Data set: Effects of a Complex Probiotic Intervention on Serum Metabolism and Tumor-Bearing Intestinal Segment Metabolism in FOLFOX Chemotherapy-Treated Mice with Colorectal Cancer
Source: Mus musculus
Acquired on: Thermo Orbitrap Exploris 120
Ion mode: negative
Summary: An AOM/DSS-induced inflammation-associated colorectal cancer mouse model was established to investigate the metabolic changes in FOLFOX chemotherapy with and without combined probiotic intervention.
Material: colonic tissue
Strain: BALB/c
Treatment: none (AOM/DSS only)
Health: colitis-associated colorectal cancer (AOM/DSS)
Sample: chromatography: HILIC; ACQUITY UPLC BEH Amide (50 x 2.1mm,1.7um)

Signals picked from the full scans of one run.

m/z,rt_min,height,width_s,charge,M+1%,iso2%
255.159,0.72,1.6e5,5,-,-,-
905.549,0.72,1.6e5,8,-,-,-
481.280,0.72,1.5e5,5,-,-,-
518.275,0.72,1.5e5,7,-,-,-
465.302,0.72,1.5e5,7,-,-,-
907.568,0.72,1.4e5,7,-,-,-
327.218,0.72,1.3e5,5,-,-,-
931.564,0.72,1.2e5,3,-,-,-
286.040,0.72,1.1e5,9,-,-,-
118.014,0.73,8.3e5,17,-,-,-
114.019,0.73,6.8e5,16,-,-,-
381.125,0.73,5.6e5,3,-,-,-
820.559,0.73,5.1e5,11,-,-,-
474.305,0.73,4.0e5,9,-,-,-
172.957,0.73,3.7e5,22,-,-,-
472.290,0.73,2.9e5,11,-,-,-
446.274,0.73,2.7e5,8,-,-,-
112.003,0.73,2.6e5,37,-,-,-
154.947,0.73,2.6e5,23,-,-,-
122.970,0.73,1.9e5,6,-,-,-
257.175,0.73,1.9e5,6,-,-,-
91.040,0.73,1.7e5,3,-,-,-
884.535,0.73,1.6e5,19,-,-,-
378.236,0.73,1.5e5,9,-,-,-
297.152,0.73,1.4e5,28,-,-,-
949.607,0.73,1.4e5,4,-,-,-
133.991,0.73,1.3e5,11,-,-,-
395.242,0.73,1.3e5,5,-,-,-
339.198,0.73,1.1e5,21,-,-,-
225.112,0.74,7.1e5,3,-,-,-
238.009,0.74,3.0e5,27,-,-,-
130.022,0.74,2.8e5,21,-,-,-
357.263,0.74,2.7e5,4,-,-,-
239.128,0.74,2.7e5,6,-,-,-
162.040,0.74,2.4e5,14,-,-,-
470.274,0.74,2.2e5,8,-,-,-
537.287,0.74,2.2e5,5,-,-,-
933.583,0.74,1.6e5,9,-,-,-
121.991,0.74,1.5e5,25,-,-,-
320.097,0.74,1.4e5,15,-,-,-
294.046,0.74,1.4e5,9,-,-,-
138.970,0.74,1.3e5,28,-,-,-
428.085,0.75,1.4e6,8,1,20,-
304.102,0.75,6.7e5,7,-,-,-
340.079,0.75,5.5e5,7,-,-,-
130.014,0.75,4.6e5,19,-,-,-
286.092,0.75,4.5e5,7,-,-,-
494.272,0.75,4.1e5,11,-,-,-
314.017,0.75,3.3e5,9,-,-,-
425.085,0.75,2.4e5,7,-,-,-
140.009,0.75,2.2e5,4,-,-,-
293.050,0.75,2.2e5,5,-,-,-
494.113,0.75,2.0e5,4,-,-,-
160.024,0.75,2.0e5,13,-,-,-
136.991,0.75,1.3e5,26,-,-,-
261.024,0.76,1.6e6,6,1,13,-
135.045,0.76,1.4e6,4,-,-,-
392.118,0.76,5.1e5,4,-,-,-
169.011,0.76,4.9e5,11,-,-,-
326.086,0.76,2.9e5,3,-,-,-
846.576,0.76,2.6e5,9,-,-,-
217.047,0.76,2.5e5,4,-,-,-
342.075,0.76,2.3e5,7,-,-,-
296.991,0.76,2.3e5,11,-,-,-
433.217,0.76,2.0e5,8,-,-,-
276.036,0.76,1.7e5,4,-,-,-
375.183,0.76,1.1e5,7,-,-,-
279.080,0.77,1.6e6,5,1,16,-
170.996,0.77,8.4e5,5,-,-,-
511.302,0.77,7.6e5,7,1,30,-
249.062,0.77,6.3e5,4,-,-,-
172.024,0.77,2.4e5,11,-,-,-
197.006,0.77,2.1e5,7,-,-,-
934.565,0.77,1.7e5,11,-,-,-
379.225,0.77,1.4e5,17,-,-,-
312.002,0.77,1.4e5,10,-,-,-
260.040,0.77,1.2e5,4,-,-,-
93.973,0.77,1.1e5,5,-,-,-
905.537,0.77,1.1e5,5,-,-,-
211.133,0.78,8.7e5,3,-,-,-
191.038,0.78,6.5e5,15,1,23,-
187.133,0.78,5.2e5,4,-,-,-
382.061,0.78,4.6e5,12,-,-,-
471.106,0.78,2.5e5,6,-,-,-
122.970,0.78,2.0e5,3,-,-,-
127.001,0.78,1.6e5,11,-,-,-
95.952,0.78,1.2e5,9,-,-,-
85.029,0.80,6.5e5,25,-,-,-
250.056,0.80,4.5e5,15,-,-,-
330.012,0.80,3.1e5,8,-,-,-
443.096,0.80,2.5e5,7,-,-,-
470.122,0.80,2.3e5,5,-,-,-
219.989,0.80,1.9e5,9,-,-,-
316.006,0.80,1.7e5,13,-,-,-
164.035,0.80,1.6e5,7,-,-,-
247.984,0.80,1.5e5,4,-,-,-
300.032,0.80,1.4e5,6,-,-,-
144.001,0.80,1.4e5,11,-,-,-
329.028,0.80,1.4e5,5,-,-,-
871.546,0.80,1.3e5,3,-,-,-
